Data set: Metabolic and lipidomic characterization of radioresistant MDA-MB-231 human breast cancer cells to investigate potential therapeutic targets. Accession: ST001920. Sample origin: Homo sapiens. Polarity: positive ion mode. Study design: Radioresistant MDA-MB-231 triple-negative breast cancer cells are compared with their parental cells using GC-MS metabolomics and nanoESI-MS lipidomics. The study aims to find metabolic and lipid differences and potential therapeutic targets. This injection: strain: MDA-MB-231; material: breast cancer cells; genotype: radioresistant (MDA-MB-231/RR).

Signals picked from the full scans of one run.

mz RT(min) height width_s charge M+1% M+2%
806.3 1.23 2.4e4 10 1 55 -
768.4 1.23 2.4e4 7 - - -
620.4 1.23 2.0e4 1 - - -
624.9 1.23 3.2e4 13 - - -
832.0 1.23 3.1e4 2 - - -
768.1 1.23 2.8e4 2 - - -
1036.7 1.23 2.8e4 10 1 90 -
732.0 1.23 2.3e4 2 - - -
810.5 1.23 2.2e4 2 - - -
985.4 1.23 3.5e4 5 - - -
775.0 1.23 3.1e4 5 - - -
706.8 1.23 2.5e4 2 1 58 -
897.1 1.23 2.3e4 3 - - -
822.8 1.23 2.7e4 8 - - -
641.4 1.23 2.6e4 3 - - -
591.1 1.23 2.4e4 6 - - -
792.2 1.23 2.1e4 3 - - -
794.5 1.23 2.0e4 12 - - -
679.8 1.23 2.0e4 1 - - -
758.1 1.23 3.5e4 3 - - -
586.2 1.23 3.2e4 7 - - -
782.4 1.23 2.6e4 7 - - -
642.0 1.23 1.9e4 4 - - -
816.8 1.24 3.9e4 8 - - -
795.9 1.24 2.5e4 12 - - -
1041.0 1.24 2.3e4 1 - - -
777.6 1.24 2.2e4 5 - - -
1039.4 1.24 2.1e4 4 - - -
718.8 1.24 2.1e4 1 - - -
626.5 1.24 2.1e4 1 - - -
828.3 1.24 2.0e4 2 - - -
987.2 1.24 2.0e4 2 - - -
799.9 1.24 3.9e4 2 - - -
563.2 1.24 3.8e4 8 - - -
818.1 1.24 3.5e4 2 - - -
821.8 1.24 2.9e4 1 - - -
961.5 1.24 2.3e4 1 - - -
630.8 1.24 2.2e4 3 - - -
770.4 1.24 1.9e4 2 - - -
833.0 1.24 3.5e4 8 - - -
734.5 1.24 3.2e4 9 - - -
1014.0 1.24 3.1e4 3 - - -
504.5 1.24 2.7e4 13 - - -
985.6 1.24 2.7e4 6 - - -
825.5 1.24 2.5e4 11 - - -
1008.6 1.24 2.3e4 2 - - -
1168.5 1.24 2.5e4 2 - - -
706.5 1.24 2.5e4 6 - - -
830.7 1.24 2.2e4 12 - - -
772.9 1.24 2.0e4 3 - - -
606.8 1.24 2.7e4 11 - - -
587.0 1.24 2.2e4 7 - - -
766.4 1.24 2.0e4 3 1 78 -
671.3 1.24 2.0e4 2 - - -
639.7 1.24 2.0e4 2 - - -
593.3 1.25 3.7e4 5 - - -
814.9 1.25 3.5e4 7 - - -
808.5 1.25 3.1e4 6 1 70 -
985.0 1.25 2.7e4 7 - - -
590.5 1.25 2.5e4 6 - - -
703.4 1.25 2.5e4 7 - - -
624.0 1.25 2.4e4 6 - - -
830.2 1.25 2.4e4 1 - - -
596.8 1.25 2.1e4 5 - - -
758.0 1.25 2.8e4 3 - - -
522.5 1.25 2.3e4 6 - - -
606.4 1.25 2.1e4 1 - - -
685.1 1.25 2.9e4 3 - - -
613.3 1.25 2.8e4 6 - - -
640.9 1.25 2.7e4 6 - - -
776.7 1.25 2.3e4 6 - - -
616.8 1.25 2.1e4 5 1 52 -
905.9 1.25 2.0e4 1 - - -
746.0 1.25 2.0e4 1 - - -
816.6 1.25 4.0e4 3 - - -
593.8 1.25 3.5e4 2 - - -
640.6 1.25 3.3e4 1 - - -
595.7 1.25 3.0e4 9 - - -
586.0 1.25 3.0e4 15 - - -
564.2 1.25 2.6e4 4 - - -
504.7 1.25 2.3e4 1 - - -
1039.5 1.25 2.1e4 6 - - -
614.9 1.25 3.5e4 5 - - -
1033.0 1.25 2.2e4 1 - - -
537.3 1.25 2.1e4 3 - - -
835.2 1.25 2.1e4 4 - - -
821.6 1.25 2.1e4 1 - - -
810.1 1.25 2.0e4 1 - - -
783.4 1.25 1.9e4 10 - - -
578.3 1.26 4.0e4 4 - - -
795.0 1.26 2.7e4 2 - - -
762.9 1.26 2.5e4 1 - - -
1015.2 1.26 2.4e4 1 - - -
1008.3 1.26 2.0e4 3 - - -
1033.5 1.26 1.9e4 3 - - -
985.2 1.26 3.7e4 4 - - -
575.7 1.26 2.6e4 5 - - -
779.4 1.26 2.5e4 1 - - -
591.7 1.26 2.4e4 8 - - -
1037.5 1.26 2.1e4 2 - - -
792.5 1.26 2.1e4 4 - - -
748.4 1.26 2.4e4 6 - - -
828.2 1.26 2.2e4 8 - - -
611.3 1.26 4.0e4 6 - - -
824.2 1.26 3.2e4 13 - - -
762.6 1.26 3.2e4 7 - - -
590.8 1.26 3.0e4 4 - - -
522.4 1.26 2.4e4 5 - - -
735.4 1.26 2.0e4 4 - - -
1040.1 1.26 2.0e4 3 - - -
805.1 1.27 3.8e4 8 - - -
596.0 1.27 2.9e4 12 - - -
718.4 1.27 2.7e4 11 - - -
813.6 1.27 2.2e4 3 - - -
537.1 1.27 2.0e4 4 - - -
622.7 1.27 1.9e4 5 - - -
508.6 1.27 3.1e4 7 - - -
754.5 1.27 2.7e4 2 - - -
987.3 1.27 2.2e4 1 - - -
773.5 1.27 2.2e4 1 - - -
744.4 1.27 2.1e4 10 - - -
608.6 1.27 3.8e4 4 - - -
774.5 1.27 3.7e4 4 1 75 -
782.6 1.27 3.3e4 12 - - -
591.1 1.27 2.8e4 8 - - -
822.5 1.27 2.8e4 13 - - -
684.0 1.27 2.8e4 10 - - -
564.2 1.27 2.4e4 8 - - -
827.9 1.27 2.1e4 11 - - -
784.6 1.27 3.5e4 8 - - -
784.7 1.27 3.4e4 6 - - -
606.3 1.27 2.1e4 5 - - -
780.0 1.27 2.0e4 1 - - -
828.8 1.27 2.0e4 5 - - -
576.6 1.27 3.0e4 12 - - -
1036.0 1.27 3.0e4 10 - - -
522.9 1.27 2.3e4 1 - - -
586.5 1.27 2.0e4 2 - - -
826.9 1.27 1.9e4 4 - - -
810.5 1.28 3.0e4 3 - - -
844.1 1.28 2.2e4 1 - - -
596.5 1.28 2.2e4 5 - - -
759.2 1.28 4.0e4 5 - - -
820.4 1.28 3.7e4 7 - - -
733.5 1.28 3.6e4 6 - - -
576.7 1.28 3.2e4 15 - - -
1036.6 1.28 2.9e4 9 - - -
641.0 1.28 2.4e4 1 - - -
824.2 1.28 2.2e4 7 - - -
775.9 1.28 2.2e4 2 - - -
693.5 1.28 2.0e4 2 - - -
777.3 1.28 2.0e4 2 - - -
835.7 1.28 2.0e4 3 - - -
984.6 1.28 1.9e4 1 - - -
799.1 1.28 3.0e4 4 - - -
686.1 1.28 2.8e4 5 - - -
1168.3 1.28 2.4e4 10 - - -
719.4 1.28 2.2e4 1 - - -
706.8 1.28 2.2e4 1 - - -
898.1 1.28 2.1e4 4 - - -
615.4 1.28 2.0e4 2 - - -
797.7 1.28 2.9e4 16 - - -
508.7 1.28 2.7e4 6 - - -
805.6 1.28 2.5e4 6 - - -
744.5 1.28 2.3e4 6 - - -
811.3 1.28 2.3e4 12 - - -
580.7 1.28 2.1e4 5 - - -
677.0 1.28 1.9e4 7 1 62 -
748.3 1.28 2.5e4 4 - - -
671.7 1.28 2.0e4 10 - - -
799.9 1.29 3.8e4 2 - - -
608.1 1.29 3.8e4 7 - - -
585.4 1.29 3.6e4 2 - - -
577.6 1.29 2.3e4 3 - - -
703.9 1.29 2.2e4 2 - - -
632.7 1.29 2.2e4 6 - - -
789.4 1.29 3.7e4 3 - - -
639.4 1.29 2.8e4 2 - - -
721.6 1.29 2.5e4 1 - - -
639.1 1.29 2.4e4 6 - - -
834.8 1.29 2.3e4 2 - - -
791.2 1.29 2.2e4 4 - - -
706.5 1.29 2.1e4 6 - - -
1037.3 1.29 2.7e4 11 - - -
896.8 1.29 2.4e4 4 1 88 -
632.8 1.29 1.9e4 10 - - -
831.5 1.29 3.1e4 2 - - -
484.9 1.29 2.0e4 9 - - -
826.2 1.29 2.0e4 7 - - -
816.7 1.29 3.8e4 3 - - -
799.6 1.29 3.7e4 4 - - -
768.5 1.29 2.9e4 6 - - -
986.5 1.29 2.5e4 10 - - -
808.8 1.29 2.5e4 4 - - -
1169.4 1.29 2.4e4 6 1 57 -
1088.4 1.29 2.4e4 1 - - -
821.4 1.29 2.4e4 1 - - -
763.6 1.29 2.2e4 5 - - -
850.8 1.29 2.0e4 2 - - -
895.0 1.30 2.7e4 6 - - -
